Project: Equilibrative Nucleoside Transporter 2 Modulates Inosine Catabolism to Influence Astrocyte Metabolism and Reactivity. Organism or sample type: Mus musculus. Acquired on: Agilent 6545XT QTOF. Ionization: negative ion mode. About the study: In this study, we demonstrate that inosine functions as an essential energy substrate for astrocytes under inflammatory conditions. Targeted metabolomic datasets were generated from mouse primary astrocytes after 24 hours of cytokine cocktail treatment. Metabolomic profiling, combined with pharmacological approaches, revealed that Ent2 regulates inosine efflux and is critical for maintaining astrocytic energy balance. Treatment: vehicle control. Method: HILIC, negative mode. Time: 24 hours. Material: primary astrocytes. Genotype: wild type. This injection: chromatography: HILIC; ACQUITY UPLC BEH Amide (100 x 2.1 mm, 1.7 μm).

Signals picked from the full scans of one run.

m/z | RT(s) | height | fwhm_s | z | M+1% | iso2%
159.0 | 199 | 1.5e4 | 4 | - | - | -
786.8 | 199 | 2.2e3 | 18 | - | - | -
883.8 | 199 | 5.9e2 | 20 | - | - | -
1276.7 | 199 | 4.6e2 | 20 | - | - | -
1176.7 | 200 | 6.9e2 | 22 | - | - | -
980.7 | 200 | 3.2e3 | 21 | 1 | 26 | -
884.8 | 200 | 1.9e3 | 22 | 1 | 19 | 26
1078.7 | 200 | 1.3e3 | 21 | 1 | 34 | -
982.7 | 201 | 2.4e3 | 22 | 1 | 22 | -
744.8 | 201 | 2.8e4 | 4 | - | - | -
882.8 | 201 | 2.9e3 | 23 | - | - | -
60.0 | 201 | 2.3e3 | 32 | - | - | -
1178.7 | 201 | 8.8e2 | 20 | - | - | -
61.0 | 202 | 5.4e2 | 32 | - | - | -
1082.7 | 202 | 4.0e2 | 21 | - | - | -
1080.7 | 203 | 1.2e3 | 21 | - | - | -
159.0 | 203 | 1.8e4 | 22 | - | - | -
646.9 | 205 | 5.3e4 | 22 | 1 | 7 | -
1274.7 | 205 | 4.1e2 | 19 | - | - | -
648.9 | 205 | 1.7e4 | 23 | - | - | -
256.0 | 205 | 1.2e3 | 25 | - | - | -
745.9 | 206 | 3.0e3 | 23 | - | - | -
650.9 | 206 | 1.8e3 | 23 | - | - | -
355.9 | 206 | 9.1e2 | 25 | - | - | -
990.8 | 206 | 4.4e2 | 17 | 1 | 85 | -
746.8 | 207 | 1.4e4 | 21 | - | - | -
1010.8 | 207 | 4.0e2 | 17 | 1 | 70 | -
845.8 | 209 | 1.1e3 | 20 | - | - | -
1187.7 | 210 | 4.1e2 | 14 | - | - | -
744.9 | 211 | 3.4e4 | 18 | - | - | -
257.0 | 211 | 2.7e3 | 25 | - | - | -
1186.7 | 211 | 4.6e2 | 14 | - | - | -
454.9 | 212 | 1.4e3 | 24 | - | - | -
453.9 | 212 | 1.3e3 | 24 | - | - | -
1334.7 | 212 | 5.1e2 | 16 | - | - | -
1237.7 | 212 | 3.9e2 | 14 | 1 | 86 | -
1040.8 | 213 | 2.2e3 | 19 | - | - | -
1138.8 | 213 | 1.1e3 | 18 | - | - | -
1039.8 | 213 | 1.1e3 | 18 | - | - | -
1284.7 | 213 | 3.9e2 | 12 | - | - | -
158.0 | 213 | 1.0e4 | 26 | - | - | -
942.8 | 213 | 4.3e3 | 19 | 1 | 17 | -
846.8 | 213 | 1.5e3 | 22 | 1 | 19 | -
1332.7 | 213 | 3.9e2 | 9 | - | - | -
1140.7 | 213 | 3.6e2 | 14 | - | - | -
1137.8 | 214 | 5.6e2 | 18 | - | - | -
548.9 | 214 | 4.7e4 | 23 | - | - | -
842.8 | 214 | 1.7e4 | 20 | - | - | -
844.8 | 214 | 8.7e3 | 20 | - | - | -
352.9 | 215 | 1.1e5 | 24 | 1 | 4 | -
450.9 | 215 | 1.0e5 | 23 | 1 | 5 | 19
255.0 | 215 | 2.7e4 | 25 | - | - | -
940.8 | 215 | 7.2e3 | 19 | 1 | 19 | -
748.8 | 215 | 1.9e3 | 23 | - | - | -
944.8 | 215 | 9.2e2 | 20 | - | - | -
160.0 | 215 | 6.9e2 | 25 | - | - | -
1139.8 | 215 | 4.0e2 | 17 | - | - | -
1236.7 | 215 | 8.6e2 | 17 | - | - | -
1234.7 | 215 | 6.8e2 | 17 | 1 | 96 | -
1088.8 | 215 | 4.7e2 | 15 | 1 | 86 | -
1285.7 | 215 | 3.8e2 | 12 | - | - | -
157.0 | 216 | 3.9e5 | 26 | - | - | -
550.9 | 216 | 1.1e4 | 23 | - | - | -
1038.8 | 216 | 2.8e3 | 19 | - | - | -
843.8 | 216 | 2.2e3 | 21 | - | - | -
1136.8 | 216 | 9.6e2 | 18 | - | - | -
1041.8 | 216 | 5.9e2 | 18 | - | - | -
354.9 | 217 | 1.6e4 | 24 | - | - | -
549.9 | 217 | 3.1e3 | 23 | - | - | -
356.9 | 217 | 7.8e2 | 24 | - | - | -
59.0 | 217 | 1.7e5 | 32 | - | - | -
88.0 | 220 | 8.7e2 | 7 | - | - | -
866.8 | 221 | 6.0e2 | 3 | - | - | -
1122.8 | 221 | 3.7e2 | 3 | - | - | -
728.9 | 221 | 1.0e4 | 4 | 1 | 10 | -
826.9 | 221 | 5.5e3 | 3 | 1 | 13 | -
924.8 | 221 | 2.4e3 | 4 | 1 | 17 | -
1022.8 | 221 | 9.3e2 | 4 | 1 | 35 | -
1024.8 | 221 | 7.1e2 | 5 | - | - | -
768.8 | 221 | 6.0e2 | 4 | - | - | -
964.8 | 221 | 5.7e2 | 3 | - | - | -
434.9 | 222 | 3.4e4 | 3 | 1 | 5 | 13
337.0 | 222 | 3.1e4 | 3 | 1 | 5 | 9
532.9 | 222 | 1.5e4 | 3 | - | - | -
630.9 | 222 | 1.4e4 | 3 | 1 | 8 | 25
534.9 | 222 | 2.7e3 | 4 | - | - | -
908.9 | 222 | 1.6e3 | 2 | - | - | -
670.8 | 222 | 6.8e2 | 4 | - | - | -
419.0 | 222 | 3.2e4 | 1 | 1 | 6 | 7
239.0 | 222 | 1.8e4 | 3 | 1 | 4 | 5
516.9 | 222 | 1.4e4 | 2 | - | - | -
614.9 | 222 | 1.2e4 | 2 | - | - | -
712.9 | 222 | 8.7e3 | 1 | - | - | -
810.9 | 222 | 4.4e3 | 1 | - | - | -
616.9 | 222 | 2.4e3 | 1 | - | - | -
714.9 | 222 | 2.3e3 | 1 | - | - | -
518.9 | 222 | 2.0e3 | 2 | - | - | -
812.9 | 222 | 1.8e3 | 2 | - | - | -
321.0 | 223 | 4.5e4 | 2 | 1 | 4 | 4
501.0 | 223 | 2.1e4 | 2 | 1 | 7 | 8
681.0 | 223 | 1.4e4 | 1 | - | - | -
599.0 | 223 | 1.3e4 | 2 | - | - | -
696.9 | 223 | 7.9e3 | 1 | - | - | -
860.9 | 223 | 2.8e3 | 1 | - | - | -
765.0 | 223 | 1.4e3 | 2 | - | - | -
966.8 | 223 | 4.7e2 | 4 | - | - | -
403.0 | 223 | 5.8e4 | 2 | 1 | 5 | 4
485.0 | 223 | 3.9e4 | 3 | 1 | 6 | 4
665.0 | 223 | 2.7e4 | 2 | 1 | 8 | 8
583.0 | 223 | 1.9e4 | 2 | 1 | 7 | 8
747.0 | 223 | 1.8e4 | 2 | 1 | 11 | -
763.0 | 223 | 8.6e3 | 2 | - | - | -
845.0 | 223 | 3.6e3 | 2 | - | - | -
927.0 | 223 | 2.4e3 | 2 | 1 | 18 | 16
1008.9 | 223 | 1.0e3 | 3 | - | - | -
99.0 | 223 | 8.1e2 | 3 | - | - | -
950.9 | 223 | 7.4e2 | 1 | - | - | -
868.9 | 223 | 7.0e2 | 5 | - | - | -
127.0 | 223 | 6.1e2 | 6 | - | - | -
141.0 | 224 | 8.4e5 | 6 | 1 | 3 | -
223.0 | 224 | 9.0e4 | 5 | - | - | -
567.0 | 224 | 4.0e4 | 3 | 1 | 7 | 4
829.0 | 224 | 7.3e3 | 3 | 1 | 13 | 11
911.0 | 224 | 3.1e3 | 3 | - | - | -
993.0 | 224 | 1.7e3 | 4 | 1 | 26 | -
770.9 | 224 | 1.1e3 | 6 | - | - | -
934.9 | 224 | 8.9e2 | 4 | - | - | -
225.0 | 224 | 5.3e2 | 4 | - | - | -
649.0 | 224 | 5.5e4 | 4 | 1 | 9 | 4
731.0 | 224 | 3.5e4 | 4 | 1 | 10 | 5
1075.0 | 224 | 7.2e2 | 4 | - | - | -
1099.0 | 224 | 3.8e2 | 3 | - | - | -
387.0 | 225 | 2.7e5 | 4 | 1 | 5 | 1
305.0 | 225 | 2.1e5 | 4 | 1 | 4 | 1
469.0 | 225 | 1.3e5 | 3 | 1 | 6 | 1
551.0 | 225 | 9.0e4 | 3 | 1 | 8 | 1
813.0 | 225 | 1.3e4 | 3 | 1 | 13 | 6
895.0 | 225 | 4.9e3 | 3 | 1 | 18 | 9
977.0 | 225 | 3.0e3 | 3 | 1 | 24 | -
1059.0 | 225 | 1.2e3 | 3 | 1 | 35 | -
985.0 | 225 | 8.6e2 | 3 | - | - | -
1141.0 | 225 | 6.4e2 | 2 | - | - | -
1157.0 | 225 | 5.1e2 | 3 | - | - | -
1010.0 | 225 | 4.7e2 | 2 | - | - | -
1223.0 | 225 | 4.4e2 | 2 | - | - | -
1239.0 | 225 | 3.6e2 | 2 | - | - | -
633.0 | 225 | 8.2e4 | 3 | 1 | 9 | 1
715.0 | 225 | 5.2e4 | 2 | 1 | 11 | 2
797.0 | 225 | 1.4e4 | 2 | 1 | 12 | -
879.0 | 225 | 4.3e3 | 2 | 1 | 18 | -
345.0 | 225 | 3.0e3 | 3 | - | - | -
224.0 | 225 | 2.7e3 | 5 | - | - | -
961.0 | 225 | 2.0e3 | 2 | - | - | -
821.0 | 225 | 1.2e3 | 3 | - | - | -
1043.0 | 225 | 7.9e2 | 2 | - | - | -
1018.0 | 225 | 5.2e2 | 3 | - | - | -
1067.0 | 225 | 5.1e2 | 2 | - | - | -
1083.0 | 225 | 4.6e2 | 2 | - | - | -
575.0 | 226 | 2.2e3 | 3 | - | - | -
657.0 | 226 | 1.9e3 | 3 | - | - | -
493.0 | 226 | 1.7e3 | 4 | - | - | -
739.0 | 226 | 1.6e3 | 3 | 1 | 17 | -
837.0 | 226 | 1.5e3 | 4 | 1 | 19 | -
919.0 | 226 | 1.1e3 | 3 | - | - | -
1001.0 | 226 | 8.2e2 | 3 | - | - | -
903.0 | 226 | 7.5e2 | 2 | - | - | -
411.0 | 226 | 3.2e3 | 4 | - | - | -
591.0 | 226 | 2.5e3 | 5 | - | - | -
673.0 | 226 | 1.9e3 | 4 | - | - | -
263.0 | 226 | 1.8e3 | 4 | - | - | -
755.0 | 226 | 1.7e3 | 5 | - | - | -
427.0 | 226 | 1.6e3 | 4 | - | - | -
509.0 | 226 | 1.1e3 | 4 | - | - | -
852.9 | 226 | 8.5e2 | 5 | - | - | -
97.0 | 226 | 6.0e2 | 6 | - | - | -
329.0 | 227 | 2.6e3 | 5 | - | - | -
181.0 | 227 | 1.3e3 | 5 | - | - | -
509.0 | 227 | 1.3e3 | 3 | - | - | -
525.0 | 227 | 1.0e3 | 2 | - | - | -
607.0 | 227 | 3.7e2 | 4 | - | - | -
427.0 | 227 | 1.3e3 | 3 | - | - | -
606.9 | 227 | 1.3e3 | 3 | - | - | -
525.0 | 227 | 8.4e2 | 7 | - | - | -
704.9 | 227 | 6.3e2 | 2 | - | - | -
541.0 | 227 | 6.0e2 | 2 | - | - | -
786.9 | 227 | 4.8e2 | 2 | - | - | -
458.9 | 227 | 4.1e2 | 6 | - | - | -
247.0 | 228 | 1.5e3 | 5 | - | - | -
99.0 | 228 | 2.2e3 | 6 | - | - | -
622.9 | 228 | 8.9e2 | 4 | - | - | -
443.0 | 228 | 7.6e2 | 9 | - | - | -
337.0 | 228 | 6.0e2 | 3 | - | - | -
376.9 | 228 | 5.3e2 | 8 | - | - | -
157.0 | 229 | 6.0e3 | 7 | - | - | -
540.9 | 229 | 5.1e2 | 5 | - | - | -
279.0 | 229 | 5.0e2 | 3 | - | - | -
360.9 | 229 | 1.0e3 | 7 | - | - | -
221.0 | 230 | 6.9e2 | 3 | - | - | -
377.0 | 230 | 4.6e2 | 2 | - | - | -
159.0 | 230 | 4.5e2 | 6 | - | - | -
556.9 | 230 | 3.6e2 | 4 | - | - | -
119.0 | 230 | 6.4e3 | 3 | 1 | 7 | -
217.0 | 231 | 3.9e2 | 6 | - | - | -
115.0 | 233 | 4.4e2 | 8 | - | - | -
278.9 | 233 | 6.3e2 | 9 | - | - | -
195.1 | 234 | 4.0e2 | 4 | - | - | -
167.0 | 239 | 4.3e2 | 4 | - | - | -
145.1 | 240 | 4.0e3 | 6 | - | - | -
183.0 | 240 | 4.2e2 | 5 | - | - | -
83.0 | 240 | 2.1e3 | 20 | - | - | -
127.1 | 240 | 7.5e2 | 6 | - | - | -
85.0 | 242 | 8.1e2 | 15 | - | - | -
104.0 | 243 | 1.3e3 | 6 | - | - | -
74.0 | 244 | 5.3e2 | 14 | - | - | -
87.0 | 245 | 4.6e2 | 6 | - | - | -
79.0 | 246 | 8.2e2 | 7 | - | - | -
242.1 | 247 | 7.5e3 | 6 | 1 | 7 | -
316.1 | 247 | 4.0e3 | 5 | 1 | 12 | -
146.0 | 247 | 4.8e2 | 7 | - | - | -
171.0 | 248 | 5.9e2 | 6 | - | - | -
236.9 | 250 | 4.3e2 | 15 | - | - | -
61.0 | 250 | 5.3e2 | 20 | - | - | -
85.0 | 253 | 1.4e4 | 4 | 1 | 4 | -
129.0 | 253 | 1.0e3 | 4 | - | - | -
255.2 | 254 | 5.4e2 | 16 | - | - | -
87.0 | 255 | 1.6e3 | 5 | - | - | -
140.0 | 255 | 5.3e2 | 5 | - | - | -
131.0 | 255 | 3.5e2 | 3 | - | - | -
214.0 | 256 | 4.4e3 | 5 | - | - | -
79.0 | 256 | 7.8e2 | 7 | - | - | -
536.1 | 256 | 7.4e2 | 5 | - | - | -
98.9 | 258 | 2.5e4 | 73 | - | - | -
100.9 | 258 | 6.5e3 | 72 | - | - | -
320.1 | 260 | 4.6e2 | 4 | - | - | -
99.0 | 261 | 9.4e2 | 5 | - | - | -
71.0 | 261 | 5.6e2 | 5 | - | - | -
179.1 | 262 | 5.4e4 | 4 | 1 | 5 | 1
87.0 | 262 | 2.8e3 | 5 | - | - | -
359.1 | 262 | 1.0e3 | 4 | - | - | -
101.0 | 262 | 5.4e2 | 4 | - | - | -
161.0 | 262 | 2.9e3 | 5 | - | - | -
117.0 | 262 | 5.3e2 | 4 | - | - | -
239.1 | 262 | 5.1e2 | 6 | - | - | -
125.0 | 263 | 6.7e2 | 5 | - | - | -
146.0 | 267 | 4.5e2 | 15 | - | - | -
173.0 | 267 | 3.9e2 | 15 | - | - | -
73.0 | 268 | 3.1e3 | 4 | - | - | -
117.0 | 268 | 5.4e2 | 4 | - | - | -
306.1 | 270 | 3.0e3 | 3 | - | - | -
174.0 | 270 | 2.4e3 | 3 | - | - | -
130.1 | 270 | 2.0e3 | 4 | - | - | -
459.0 | 270 | 7.9e2 | 3 | - | - | -
101.0 | 270 | 5.3e2 | 3 | - | - | -
115.0 | 270 | 4.4e2 | 3 | - | - | -
421.1 | 270 | 1.5e4 | 3 | 1 | 11 | 6
88.0 | 270 | 3.2e3 | 3 | - | - | -
419.1 | 270 | 2.6e3 | 4 | 1 | 14 | -
147.0 | 270 | 6.3e2 | 4 | - | - | -
71.0 | 270 | 4.8e2 | 3 | - | - | -
103.0 | 270 | 4.8e2 | 3 | - | - | -
129.0 | 270 | 4.2e2 | 4 | - | - | -
85.0 | 271 | 5.8e2 | 5 | - | - | -
272.1 | 271 | 4.7e2 | 2 | - | - | -
102.1 | 272 | 1.5e4 | 4 | 1 | 3 | -
146.0 | 272 | 1.3e4 | 4 | 1 | 5 | -
128.0 | 272 | 3.0e3 | 4 | - | - | -
168.0 | 272 | 9.5e2 | 4 | - | - | -
184.0 | 273 | 1.3e3 | 4 | - | - | -
307.1 | 276 | 6.8e2 | 5 | - | - | -
61.0 | 276 | 3.9e2 | 6 | - | - | -
88.0 | 279 | 8.3e3 | 4 | - | - | -
132.0 | 279 | 7.1e3 | 4 | - | - | -
170.0 | 279 | 5.0e2 | 6 | - | - | -
154.0 | 279 | 5.5e2 | 5 | - | - | -
225.1 | 280 | 2.1e3 | 5 | - | - | -
133.0 | 281 | 3.1e3 | 4 | - | - | -
115.0 | 281 | 2.6e3 | 5 | - | - | -
71.0 | 281 | 2.4e3 | 6 | - | - | -
73.0 | 281 | 1.4e3 | 5 | - | - | -
89.0 | 281 | 8.7e2 | 5 | - | - | -
160.1 | 282 | 6.5e2 | 3 | - | - | -
61.0 | 286 | 4.0e2 | 16 | - | - | -
81.0 | 292 | 1.7e3 | 4 | - | - | -
79.0 | 292 | 2.7e3 | 5 | - | - | -
386.0 | 292 | 8.5e2 | 3 | - | - | -
141.0 | 296 | 7.7e2 | 25 | - | - | -
157.0 | 297 | 6.7e2 | 26 | - | - | -
255.2 | 298 | 5.0e2 | 336 | - | - | -
116.9 | 299 | 4.0e2 | 9 | - | - | -
346.1 | 302 | 3.9e3 | 3 | 1 | 10 | -
540.1 | 307 | 5.8e2 | 4 | - | - | -
662.1 | 308 | 9.6e2 | 4 | - | - | -
628.1 | 308 | 4.8e2 | 2 | - | - | -
606.1 | 308 | 1.3e4 | 3 | 1 | 11 | -
644.0 | 308 | 9.5e2 | 3 | - | - | -
97.0 | 309 | 7.0e3 | 3 | - | - | -
146.0 | 309 | 3.6e3 | 3 | - | - | -
121.0 | 309 | 2.0e3 | 10 | - | - | -
190.0 | 309 | 9.8e2 | 3 | - | - | -
80.0 | 309 | 9.8e2 | 3 | - | - | -
116.9 | 309 | 7.0e2 | 18 | - | - | -
165.0 | 309 | 5.0e2 | 5 | - | - | -
333.1 | 310 | 1.2e3 | 3 | - | - | -
157.0 | 312 | 4.3e2 | 5 | - | - | -
154.9 | 313 | 1.2e3 | 8 | - | - | -
77.0 | 313 | 4.5e3 | 63 | - | - | -
173.0 | 313 | 1.3e3 | 27 | - | - | -
197.0 | 313 | 6.3e2 | 7 | - | - | -
428.0 | 314 | 5.3e2 | 2 | - | - | -
487.1 | 315 | 6.6e2 | 3 | - | - | -
323.0 | 316 | 7.5e3 | 3 | 1 | 8 | -
121.0 | 317 | 2.1e3 | 10 | - | - | -
190.0 | 317 | 1.3e3 | 5 | - | - | -
317.1 | 317 | 5.0e2 | 2 | - | - | -
79.0 | 317 | 4.7e4 | 3 | - | - | -
210.0 | 317 | 1.6e3 | 2 | - | - | -
77.0 | 317 | 1.2e3 | 11 | - | - | -
248.0 | 317 | 7.8e2 | 4 | - | - | -
232.0 | 317 | 7.1e2 | 4 | - | - | -
63.0 | 317 | 4.9e2 | 2 | - | - | -
146.0 | 318 | 4.6e3 | 5 | 1 | 12 | -
524.1 | 318 | 9.1e2 | 3 | - | - | -
165.0 | 318 | 4.7e2 | 5 | - | - | -
95.0 | 319 | 9.8e2 | 54 | - | - | -
85.0 | 320 | 3.0e3 | 3 | - | - | -
119.0 | 320 | 2.1e3 | 67 | - | - | -
129.0 | 320 | 4.4e2 | 2 | - | - | -
173.0 | 320 | 1.4e3 | 6 | - | - | -
445.1 | 321 | 1.7e3 | 3 | - | - | -
347.0 | 322 | 6.8e3 | 3 | 1 | 9 | -
154.9 | 322 | 1.1e3 | 6 | - | - | -
385.0 | 322 | 4.6e2 | 2 | - | - | -
136.9 | 322 | 4.3e2 | 4 | - | - | -
62.0 | 323 | 3.6e2 | 14 | - | - | -
165.0 | 324 | 6.0e2 | 4 | - | - | -
154.0 | 325 | 4.3e2 | 3 | - | - | -
259.0 | 325 | 4.0e2 | 3 | - | - | -
234.0 | 325 | 3.8e2 | 2 | - | - | -
196.9 | 326 | 9.2e2 | 4 | - | - | -
412.9 | 326 | 4.2e2 | 7 | - | - | -
174.9 | 327 | 1.3e3 | 5 | - | - | -
216.9 | 327 | 8.7e2 | 8 | - | - | -
97.0 | 327 | 1.7e5 | 5 | - | - | -
176.9 | 327 | 8.5e3 | 5 | - | - | -
236.9 | 327 | 4.5e3 | 4 | - | - | -
292.9 | 327 | 4.5e3 | 6 | - | - | -
63.0 | 327 | 2.9e3 | 8 | - | - | -
390.9 | 327 | 1.4e3 | 4 | - | - | -
254.9 | 327 | 1.2e3 | 4 | - | - | -
334.9 | 327 | 1.0e3 | 4 | - | - | -
330.9 | 327 | 8.4e2 | 7 | - | - | -
428.9 | 327 | 7.4e2 | 5 | - | - | -
260.9 | 327 | 5.2e2 | 4 | - | - | -
314.9 | 327 | 4.4e2 | 3 | - | - | -
512.8 | 327 | 4.3e2 | 3 | - | - | -
526.8 | 327 | 3.7e2 | 3 | - | - | -
79.0 | 328 | 4.8e5 | 8 | 1 | 0 | -
194.9 | 328 | 1.9e4 | 5 | - | - | -
278.9 | 328 | 3.2e3 | 4 | - | - | -
414.8 | 328 | 1.2e3 | 4 | - | - | -
156.9 | 328 | 1.1e3 | 4 | - | - | -
158.9 | 328 | 7.0e2 | 6 | - | - | -
199.0 | 328 | 6.2e2 | 5 | - | - | -
296.9 | 328 | 6.0e2 | 4 | - | - | -
314.9 | 328 | 6.0e2 | 8 | - | - | -
99.0 | 328 | 7.9e2 | 5 | - | - | -
198.9 | 328 | 4.8e2 | 10 | - | - | -
488.9 | 328 | 4.6e2 | 4 | - | - | -
234.9 | 328 | 4.2e2 | 6 | - | - | -
232.9 | 329 | 9.2e2 | 8 | - | - | -
354.1 | 329 | 1.7e3 | 3 | - | - | -
426.0 | 330 | 2.3e4 | 3 | 1 | 7 | -
259.0 | 330 | 4.1e2 | 4 | - | - | -
524.0 | 330 | 6.1e2 | 3 | - | - | -
178.9 | 331 | 1.9e3 | 9 | - | - | -
322.0 | 331 | 8.8e2 | 3 | - | - | -
77.0 | 331 | 3.6e2 | 3 | - | - | -
140.0 | 333 | 3.5e3 | 4 | - | - | -
238.0 | 334 | 3.7e2 | 3 | - | - | -
167.0 | 335 | 5.4e3 | 3 | - | - | -
265.0 | 335 | 4.1e2 | 2 | - | - | -
185.0 | 335 | 1.6e3 | 4 | - | - | -
338.1 | 338 | 1.8e3 | 3 | - | - | -
73.0 | 339 | 7.8e2 | 3 | - | - | -
117.0 | 339 | 3.8e2 | 3 | - | - | -
194.9 | 342 | 9.7e2 | 5 | - | - | -
87.0 | 343 | 9.6e3 | 14 | - | - | -
147.0 | 343 | 1.7e3 | 8 | - | - | -
242.1 | 343 | 6.6e2 | 5 | - | - | -
85.0 | 344 | 6.3e3 | 14 | - | - | -
129.0 | 344 | 1.9e3 | 12 | - | - | -
726.1 | 344 | 1.6e3 | 3 | 1 | 28 | -
362.6 | 344 | 1.4e3 | 3 | - | - | -
103.0 | 344 | 6.0e2 | 6 | - | - | -
191.0 | 344 | 1.1e4 | 14 | - | - | -
168.0 | 344 | 3.6e3 | 5 | - | - | -
403.0 | 344 | 7.9e2 | 4 | - | - | -
363.1 | 344 | 5.7e2 | 3 | - | - | -
280.0 | 344 | 3.5e2 | 2 | - | - | -
337.0 | 346 | 5.9e2 | 14 | - | - | -
